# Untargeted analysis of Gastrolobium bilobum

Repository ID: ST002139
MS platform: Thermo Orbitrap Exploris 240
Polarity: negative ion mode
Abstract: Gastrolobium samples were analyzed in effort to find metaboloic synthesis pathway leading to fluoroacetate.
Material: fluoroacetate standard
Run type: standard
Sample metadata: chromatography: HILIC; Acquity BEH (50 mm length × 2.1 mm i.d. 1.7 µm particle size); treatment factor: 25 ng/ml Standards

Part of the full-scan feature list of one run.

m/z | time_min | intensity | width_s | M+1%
296.8905 | 3.47 | 3.1e4 | 10 | -
63.9926 | 3.47 | 2.4e4 | 2 | -
203.0753 | 3.47 | 2.4e4 | 7 | -
148.9702 | 3.47 | 3.7e4 | 13 | -
224.9087 | 3.47 | 2.7e4 | 9 | -
277.9065 | 3.47 | 2.6e4 | 1 | -
262.9117 | 3.47 | 2.5e4 | 4 | -
199.0066 | 3.47 | 2.3e4 | 2 | -
101.9809 | 3.48 | 6.0e4 | 16 | -
265.9506 | 3.48 | 9.1e4 | 11 | -
350.9283 | 3.48 | 5.0e4 | 7 | -
418.9160 | 3.48 | 2.6e4 | 3 | -
134.0347 | 3.48 | 2.4e4 | 1 | -
112.0152 | 3.48 | 2.3e4 | 4 | -
94.9250 | 3.48 | 3.4e4 | 10 | -
249.9639 | 3.48 | 2.6e4 | 1 | -
181.9473 | 3.49 | 2.4e4 | 2 | -
235.9535 | 3.49 | 6.7e4 | 5 | -
308.9161 | 3.49 | 2.8e4 | 4 | -
187.8887 | 3.49 | 3.2e4 | 4 | -
255.9219 | 3.49 | 5.3e4 | 10 | -
121.0394 | 3.49 | 3.2e4 | 5 | -
401.9254 | 3.50 | 5.8e4 | 2 | -
184.8898 | 3.50 | 2.4e4 | 3 | -
142.9818 | 3.50 | 3.3e4 | 6 | -
237.9493 | 3.50 | 2.9e4 | 7 | -
159.8939 | 3.50 | 2.4e4 | 2 | -
273.8912 | 3.50 | 2.5e4 | 2 | -
238.8701 | 3.50 | 3.9e4 | 18 | -
188.9331 | 3.50 | 2.9e4 | 1 | -
163.9857 | 3.50 | 2.8e4 | 7 | -
82.0285 | 3.50 | 2.7e4 | 4 | -
236.8305 | 3.50 | 2.5e4 | 4 | -
116.9285 | 3.51 | 2.1e5 | 3 | -
208.9347 | 3.51 | 6.7e4 | 7 | -
229.0015 | 3.51 | 2.5e4 | 2 | -
249.9641 | 3.51 | 2.4e4 | 1 | -
168.8363 | 3.51 | 4.9e4 | 6 | -
282.9408 | 3.51 | 4.3e4 | 6 | -
234.8721 | 3.51 | 3.2e4 | 16 | -
